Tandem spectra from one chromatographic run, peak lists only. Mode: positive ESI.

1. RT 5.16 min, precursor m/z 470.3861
strong (>30%): 470.3875 261.1101 295.2120 233.0827 188.1216 275.1240 277.2260
medium (5-30%): 170.1192 468.3379 205.1261 160.1057 218.1127 109.1083 269.1188 271.1380 452.3102 81.0323 263.2117 172.1281 249.0946 327.1735 181.1152

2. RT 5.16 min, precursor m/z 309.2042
strong (>30%): 291.1931 309.2010 293.2027 293.2256 193.1192
medium (5-30%): 153.0854 292.1702 137.0512 189.1182 129.0907 97.0677 291.1635 193.0971 99.0361 133.1001 120.0919 212.1644 219.0732 109.1008 186.1008 103.0516 254.0866

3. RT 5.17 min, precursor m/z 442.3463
strong (>30%): 442.3520
medium (5-30%): 233.0837 141.1098 161.1359 227.1090 422.2176 399.0780 440.3397 296.2176 261.1275 423.2293 233.0503 423.1867 268.1761 440.2866 99.0805 424.3546 293.2076 439.3323 191.1408 217.1053 408.2877

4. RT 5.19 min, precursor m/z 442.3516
strong (>30%): 442.3521
medium (5-30%): 233.0626 286.0486 163.0748 413.3953 130.0401 144.0688 252.1695 175.1494 308.2067 312.0915 380.0865 353.1169 440.3383 147.1106 159.1189 234.0882 304.0533 440.3002 125.1320 137.0970 178.0761

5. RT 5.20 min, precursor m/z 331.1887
strong (>30%): 149.0580 148.0578 313.2164 277.2201 329.2032 315.2562 105.0339 149.0352 285.2127 227.1237 293.2040 181.1157 137.0684 183.0699 148.0372 125.0224
medium (5-30%): 275.0718 131.0540 183.1728 252.2237 266.2245 312.2279

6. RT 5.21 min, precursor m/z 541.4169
strong (>30%): 541.4214
medium (5-30%): 130.1243 155.1085 539.3649 331.1806 148.0585 438.2114 203.1482 274.0929 230.1314 454.9320 505.3491 277.2175 539.2853 225.0646 434.1983 191.1058 489.3965 102.0491 116.0838 243.1607 189.1210

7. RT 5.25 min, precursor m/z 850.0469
strong (>30%): 808.0002
medium (5-30%): 850.0469 809.0074 808.9656 675.9863 807.8851 543.9590 451.9411 807.7105
weak (<5%): 319.9336 359.9344 675.9047 237.1288 563.9601 248.9156 319.9070 810.0147 693.9921 786.4028 808.5359 460.9838 175.1118

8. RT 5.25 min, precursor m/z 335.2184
strong (>30%): 335.2143
medium (5-30%): 333.1961 149.0598
weak (<5%): 310.0998 111.0890 100.0660 95.0372 189.1175 313.1162 210.1147 231.1243 280.2236 259.1193 115.1121 316.6616 211.0656 245.1309 167.1007 141.1707 252.1512 333.3046 259.2144

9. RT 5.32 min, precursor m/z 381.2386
strong (>30%): 265.2513 98.9865
medium (5-30%): 381.2410 167.1402 247.2428 379.2826 266.2470 379.1950 379.2422 229.2004 301.1982 265.2031 317.2015 109.0886 248.9814 151.0087 100.9894 331.1548 295.0970 251.1498 97.1019 227.0423

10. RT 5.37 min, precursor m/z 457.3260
strong (>30%): 457.3255 310.2726
medium (5-30%): 437.3183 298.1807 332.1740 170.1611 235.2017 174.1447 429.3183 370.2735 174.1127 265.2427 220.1568 217.0371 252.1987 402.2752 184.1673 437.3706 439.3345 286.1111 94.0745 404.2036

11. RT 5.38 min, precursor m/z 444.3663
strong (>30%): 444.3689
medium (5-30%): 233.0781 265.2408 428.2703 442.3039 85.0298 346.0224 373.2517 177.1135 381.0432 378.2882 293.2329 425.3002 408.2418 163.1450 121.1013 285.2805 411.2002 87.0420 275.1721 398.3095 193.1268

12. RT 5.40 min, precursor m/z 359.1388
strong (>30%): 357.2488 179.0705 149.0597 343.2293 163.0755 340.2855 97.1014 164.0681 125.0969 122.0347 303.6780 178.9011 185.1505 204.1408 237.2288 141.1337 155.0997 271.0800 357.2946 246.0792 275.2039 291.1569

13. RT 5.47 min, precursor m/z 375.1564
strong (>30%): 149.0600
medium (5-30%): 150.0601 105.0345 359.1445
weak (<5%): 149.0255 207.0685

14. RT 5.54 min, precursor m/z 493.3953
strong (>30%): 493.3983 211.1436
medium (5-30%): 193.1324 212.1532 491.2633 149.0555 491.3972 333.2600 157.0853 259.2099 475.0728 233.1539 473.3547 127.1170 150.0584 251.1635 389.0342 485.4192 251.1096 206.1736 373.2391 391.2488

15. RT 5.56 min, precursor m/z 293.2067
strong (>30%): 293.2087
medium (5-30%): 291.1977 275.1932 149.0575 195.1310
weak (<5%): 223.1329 253.2301 123.0752 144.1631 209.1146 165.1305 125.0979 107.0900 258.1283 105.0325 193.1259 137.0746 163.1100 177.1342 93.0696 205.1329 170.1701

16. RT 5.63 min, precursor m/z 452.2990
strong (>30%): 452.3043
medium (5-30%): 449.2474 413.1019 284.2156 159.1119 322.2037 323.1920 450.2696 355.1992 121.0963 331.1579 214.1643 110.9638 277.2131 433.3100 293.2046 450.3618 275.1544 141.0632 181.1431 304.1502 437.2788

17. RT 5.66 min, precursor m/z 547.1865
strong (>30%): 337.1024 545.1726 233.0772
medium (5-30%): 338.1085 337.2404 545.3669 545.3247 545.1108 338.0697 448.2084 281.2091 215.1111 225.1241 191.1808 141.0804 259.0629 504.2448 184.0447 335.1275 319.2192 340.2420 294.2057

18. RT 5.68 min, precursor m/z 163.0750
strong (>30%): 105.0377

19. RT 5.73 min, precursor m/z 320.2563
strong (>30%): 320.2522
medium (5-30%): 318.2172 149.0637 123.0682 127.1119 285.1885 228.9851 307.1313 281.2351 105.0327 285.0652 237.1373 246.0677 274.2013 268.3040

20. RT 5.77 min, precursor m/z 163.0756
strong (>30%): 163.0775
medium (5-30%): 105.0323 105.0174

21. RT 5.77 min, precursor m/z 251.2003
strong (>30%): 135.0839 205.9954 121.0971 217.1917 125.0994 81.0579 215.1830 123.0873 195.1414 245.0924 91.0512 149.1021 95.0750 183.1423 233.1903 210.0129 235.1971 167.1470
medium (5-30%): 165.1241

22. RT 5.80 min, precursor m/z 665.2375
strong (>30%): 337.1035 351.1218
medium (5-30%): 663.4359 338.1082 367.1920 334.2060 331.1587 662.3998 351.1932 351.2246 358.2026 254.1977 663.2866 353.2219 437.3385 194.0965 224.1132 335.2252 338.0638 308.2842 420.2701 441.2766

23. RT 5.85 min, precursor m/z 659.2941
strong (>30%): 345.1800
medium (5-30%): 346.1826 337.1063 338.1053 251.1678 173.1178
weak (<5%): 150.0605 189.1094 289.1088 139.1004 327.1962 309.2066 171.1190 641.3604 117.0741 245.0476 345.0744 177.1337 207.1326 321.0456 341.2343 312.2359

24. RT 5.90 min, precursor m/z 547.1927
strong (>30%): 337.1044 233.0775
medium (5-30%): 545.4119 338.1052 545.4517 121.1039 279.2298 545.3520 339.1128 545.3148 281.1378 213.0540 285.0251 195.1421 175.1435 102.0509 118.0893 545.1382 115.0800 235.2021 247.0595 335.1831

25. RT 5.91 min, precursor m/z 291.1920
strong (>30%): 291.1903
medium (5-30%): 228.1870 163.0823 251.2675 285.1313 247.2274 255.2284
weak (<5%): 199.0664 189.0392 287.8293 239.0670 289.2062 183.2325

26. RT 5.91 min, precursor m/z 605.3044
strong (>30%): 337.1028 338.1128
medium (5-30%): 365.1411 261.1119 291.1772 277.2077 325.1692 337.0260 315.1165 334.2250 603.3994 292.1893 335.2140 506.3348 96.0896 182.1539 267.1208 168.0807 319.2063 338.0477 171.0961 321.1872

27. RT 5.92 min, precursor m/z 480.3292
strong (>30%): 480.3308
medium (5-30%): 172.1314 211.1316 478.2898 311.2343 154.1212 310.2385 139.1127 331.2306 292.2201 193.1208 196.1265 364.2483 382.2659 407.3270 161.0950 210.1562 290.2091 238.1091 382.2474 209.0776 382.2175

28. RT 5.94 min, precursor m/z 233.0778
strong (>30%): 233.0790
medium (5-30%): 215.0187 160.9839 105.0360 179.0808
weak (<5%): 215.1437

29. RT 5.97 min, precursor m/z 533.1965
strong (>30%): 362.1282 163.0736 503.1383 105.0336
medium (5-30%): 363.1288 504.1390 160.9920 505.1396 521.1536 197.0120 179.0030 504.0920 399.0924 164.0826 163.0389
weak (<5%): 295.0867 341.0635 417.1343 215.0274 382.0840 313.0714 359.0912

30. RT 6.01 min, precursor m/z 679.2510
strong (>30%): 365.1346 337.1015
medium (5-30%): 366.1395 338.1022 379.1181 384.2716
weak (<5%): 163.0775 270.1172 335.2119 367.1290 339.0751 349.2006 365.0214 677.4059 250.1196

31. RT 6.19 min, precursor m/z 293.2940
strong (>30%): 293.2946
medium (5-30%): 277.2154 259.2075 231.2209
weak (<5%): 275.2012 175.1101 127.0822 240.9729 95.0536 121.1003 110.0983 151.1264 189.1060 131.0728 175.1409 177.1264 113.0379 125.0942 241.1926 95.0370 159.0830 165.0829

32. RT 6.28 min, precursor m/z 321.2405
strong (>30%): 319.2259 321.2374
medium (5-30%): 319.3125 275.1573 293.1451 293.2534 151.1528 255.0277 179.1346 183.1202 276.1887 275.1247 277.1766 275.2025 133.1059 211.1645 319.1576 304.1845
weak (<5%): 317.2121

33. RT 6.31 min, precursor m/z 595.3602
strong (>30%): 595.3528
medium (5-30%): 177.1127 319.2276 291.2338 133.0883 121.0666 291.2080 592.3412 283.1644 592.8689 292.2346 209.1188 221.1319 247.2047 311.2024 320.1683 89.0602 593.4164 265.1567 165.0947 353.1973 134.0927

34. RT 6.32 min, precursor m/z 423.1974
strong (>30%): 423.1939
medium (5-30%): 180.9862 407.3409 227.1984 421.2625 127.0812 231.1418 236.1564 297.2189 408.3346 217.0865 182.0742 167.1253 367.1223 89.0624 125.1028 126.0470 177.1310 198.1052 210.1153 165.0506 175.1047

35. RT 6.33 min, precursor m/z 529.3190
strong (>30%): 529.3229 165.0903 177.1157 133.0866 291.2303 233.0846 89.0564 319.2245 121.0669 292.2340 210.1176 526.8185 307.1690 315.1095 371.2480 233.0611 261.1119 193.1071 273.2007 169.1119 243.0995
medium (5-30%): 132.9648

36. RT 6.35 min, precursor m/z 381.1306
strong (>30%): 261.1009 381.1253 363.3127
medium (5-30%): 379.2896 262.1072 320.2986 158.9706 265.2456 320.2317 157.0524 343.1513 100.0618 346.1869 200.0805 243.0990 333.3295 352.1990 163.0730 166.0800 251.1170 306.2420 353.2152

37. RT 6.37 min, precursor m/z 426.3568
strong (>30%): 426.3573
medium (5-30%): 85.0315
weak (<5%): 367.3241 407.3092 241.1984 408.3381 121.0663 221.1100 247.2139 190.9480 214.9980 239.1466 311.3745 407.3472 128.0645 409.2802 190.1088 202.1220 219.0236 212.9563 175.1455 408.2634

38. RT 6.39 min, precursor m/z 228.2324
strong (>30%): 228.2337
medium (5-30%): 209.1896 162.0867 177.0133 211.1399
weak (<5%): 102.0867

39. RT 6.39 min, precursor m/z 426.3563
strong (>30%): 426.3535
medium (5-30%): 163.1529 424.1844 293.2362 85.0276 203.1246 184.1269 356.2358 222.1617 188.1372
weak (<5%): 367.2923 279.2143 297.2165 133.0517 157.0408 113.0645 410.3344 280.2692 407.3163 409.3177 171.0679 297.2376

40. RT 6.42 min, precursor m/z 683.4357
strong (>30%): 683.4296
medium (5-30%): 386.2852 366.1369 337.0997 369.1676 148.0590 365.1417 338.1031 419.2269 341.2755 387.3102 177.1033
weak (<5%): 681.5072 133.0935 370.1669 337.2412 331.1625 597.3396 371.2529 681.2730 681.3892 389.2242

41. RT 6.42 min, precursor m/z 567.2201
strong (>30%): 565.3696 565.3116 347.1152 255.1461
medium (5-30%): 150.0618 177.1246 248.2291 241.2186 269.0999 133.0781 243.0903 237.1382 105.0345 564.4758 235.1199 233.0764 141.1653 564.3902 374.2634 366.1124 285.2108 179.1287

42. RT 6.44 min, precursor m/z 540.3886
strong (>30%): 352.2794
medium (5-30%): 353.2860 522.3715 133.0841 117.0198 407.2047 128.1522 221.1157 540.3947 334.2684 209.1849 99.1151 90.0642 119.0886 123.0862 221.1527 244.1882 370.3126 251.0723 523.3957 177.1582 251.1306

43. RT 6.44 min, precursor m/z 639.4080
strong (>30%): 639.4091
medium (5-30%): 293.2064 177.1103 637.4453 291.1966 365.1329 418.1989 295.2310 133.0874 257.1549 140.1187 358.1354 341.2110 251.1851 292.2063
weak (<5%): 155.0976 165.0735 295.1968 170.1610 221.1271 265.1812 106.0511

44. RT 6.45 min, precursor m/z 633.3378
strong (>30%): 337.1022
medium (5-30%): 338.0999 319.2296 365.1418 165.0956 333.1981 161.1401 134.0782 367.1257 175.1003 430.2656 296.0741 309.1712 214.0719 279.2255 330.2155 335.2291 590.4370 189.1071 202.1568 451.2361
weak (<5%): 193.1189

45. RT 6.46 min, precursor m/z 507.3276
strong (>30%): 507.3268
medium (5-30%): 327.2046
weak (<5%): 319.2226 421.2270 320.2337 89.0625 221.1322 133.0891 211.0990 243.1058 505.3229 233.0766 171.0618 283.1829 333.1701 309.1013 246.1992 363.3089 471.3719 111.1146 300.2324 244.1488

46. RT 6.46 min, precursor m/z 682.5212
strong (>30%): 386.2865 365.1335
medium (5-30%): 387.2905 337.1086 366.1354 148.0620 130.0494 338.1054 102.0559 367.1400 388.2831 679.4139
weak (<5%): 368.2801 315.2923 130.0315 133.0873 89.0585 367.1164 225.1117 279.2140 221.1357 239.2428

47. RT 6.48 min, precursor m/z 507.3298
strong (>30%): 507.3268
medium (5-30%): 319.2144 133.0879 89.0582 177.1135
weak (<5%): 505.3200 188.1128 227.2052 385.2689 398.3176 327.1896 333.1669 489.3471 195.1423 192.1031 269.2042 189.1109 199.1054 319.1675 337.2621 203.0569 491.2807

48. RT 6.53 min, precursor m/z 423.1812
strong (>30%): 423.1831
medium (5-30%): 239.1528 421.3520 133.0821 195.1284 103.0511 339.2113 179.1008 180.9901 256.0674 271.2389 404.3318
weak (<5%): 140.1170 149.1234 248.1912 177.1106 273.0930 282.1975 194.1026 235.1965 291.2747 307.2401

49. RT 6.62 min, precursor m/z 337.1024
strong (>30%): 337.0999
medium (5-30%): 335.3332 335.2700 97.1036 319.2733 145.1270
weak (<5%): 189.0946 179.1885 151.1022 193.1259 319.3058 188.1124 259.0584 330.3662 319.2269 154.1111 293.2071 335.2135 254.2240 114.1341

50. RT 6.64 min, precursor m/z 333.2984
strong (>30%): 151.0960 113.1132 85.1036
medium (5-30%): 133.0837 149.0581 240.2687 160.9793 91.0547 179.1702 149.0264 113.1307 303.2101 123.1168 92.9626 254.2486 273.2137
weak (<5%): 151.1466 123.0774 89.0467

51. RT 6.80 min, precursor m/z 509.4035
strong (>30%): 133.0864 327.2042 177.1146 283.1727 89.0621 328.1911
medium (5-30%): 315.2908 183.2094 271.2677 195.1228 327.1325 221.1374 507.3919 263.2377 488.4010 309.1831 271.2454 184.2232 149.0623 275.1936 145.0685 195.1032

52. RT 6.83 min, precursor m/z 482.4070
strong (>30%): 482.4121 465.3774 466.3696
medium (5-30%): 283.1711 480.3749 183.1023 295.0461 284.1898 238.9983 177.1139 421.3431 133.0895 421.3571 127.1420 446.3435 239.1322 454.2080 219.0039 329.8922 467.3630 203.0503 316.2858

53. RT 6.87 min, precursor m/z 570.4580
strong (>30%): 163.0757 570.4506 553.4350 553.4049
medium (5-30%): 133.0884 509.4068 89.0570 568.4603 371.2324 283.1667 271.2611 372.2463 554.4482 183.1254 177.0966 509.3671 393.1992 516.3676 553.2811 112.1153 134.0610 283.0794

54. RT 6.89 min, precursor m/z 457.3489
strong (>30%): 457.3484
medium (5-30%): 455.3424 207.1775 438.3555 229.1393
weak (<5%): 163.1498 174.1163 243.1797 271.0691 233.1576 111.1132 358.2969 303.2234 441.2886 261.1235 187.1178 392.3551 423.2887 423.3135 216.1147 95.0485 250.1781

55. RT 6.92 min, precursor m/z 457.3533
strong (>30%): 457.3532
medium (5-30%): 455.3339 271.0838 439.3177 207.1754 423.2855
weak (<5%): 133.1053 247.1661 263.2807 431.2210 229.1571 176.1299 310.0753 437.3044 438.3471 332.1990 159.0836 301.2126 165.0503 208.1823 325.1464 95.0865

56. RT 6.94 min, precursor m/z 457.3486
strong (>30%): 457.3466
medium (5-30%): 455.3535 247.1692
weak (<5%): 172.1317 203.1819 157.1312 424.4068 185.1418 397.3345 262.2256 271.0812 455.3071 263.2036 190.1628 226.0823 228.0596 405.1520 165.0928 454.4081 123.1148 179.0757 235.1711

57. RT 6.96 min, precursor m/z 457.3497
strong (>30%): 457.3448
weak (<5%): 233.0998 187.1378 192.1871 251.1263 397.2270 229.1888 178.0393 430.3344 455.3580 127.1002 240.1478 133.1049 454.3993 217.1878 271.0843 409.3387 191.1930 263.9575 279.2341 398.1727 96.0793

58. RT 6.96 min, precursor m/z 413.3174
strong (>30%): 413.3192
medium (5-30%): 183.1366 395.3674 123.1202 345.2398 223.1076 258.1684 395.4214 193.1807 279.2111 323.2480 258.1991 191.0960 225.1939 151.1027 252.1782 201.1614
weak (<5%): 97.0241 98.0396 282.2124 364.2969 259.0696

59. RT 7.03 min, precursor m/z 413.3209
strong (>30%): 413.3196
medium (5-30%): 411.3524 148.0540 102.0534 130.0522 296.2079
weak (<5%): 189.1682 264.2205 314.1988 187.0365 97.0973 399.3374 99.0611 149.0650 358.3159 95.0756 245.2251 253.0986 151.1443 397.3120 227.1389 99.0825

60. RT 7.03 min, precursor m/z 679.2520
strong (>30%): 365.1348 677.4770 337.1038
medium (5-30%): 366.1320 677.3579 338.1060
weak (<5%): 493.3304 151.1144 249.1126 366.0670 109.1106 193.1236 663.4430 173.1290 366.0959 365.0066 383.2858 243.0786 383.2594 273.2004 294.2209 394.3143

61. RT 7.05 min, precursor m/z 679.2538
strong (>30%): 365.1336 677.4838 337.1059
medium (5-30%): 366.1458 366.1213 365.0625 338.1060
weak (<5%): 677.3887 367.1442 277.2138 251.1247 140.1078 677.3337 295.2300 313.2627 278.2298 645.4319 648.3304 677.1704 436.2384 373.8079 255.1528

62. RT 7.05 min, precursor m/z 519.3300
strong (>30%): 239.0875
medium (5-30%): 519.3314 240.0957 517.3412 95.0901 516.3297 239.0415 195.0979 168.0651 165.1272 151.1147 502.3845 226.2598 311.2729 419.2595 155.1129 366.2942 174.9657
weak (<5%): 339.1336 498.3488 516.3739 206.0816

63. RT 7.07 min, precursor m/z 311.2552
strong (>30%): 311.2533
medium (5-30%): 93.0738 153.1597 309.2646 294.2112 258.1962 292.2023 139.1082 189.0003 173.0966 269.2379 293.2599 227.1404 294.2904 217.1922 149.1345 185.1507 271.2365

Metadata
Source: Homo sapiens
Acquired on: maXis
Sample: method: reverse phase C18, positive ESI, maXis II; clinical group: deceased; treatment: decomposition of donor body outdoors; extract: 80% methanol; material: skin swab
Project: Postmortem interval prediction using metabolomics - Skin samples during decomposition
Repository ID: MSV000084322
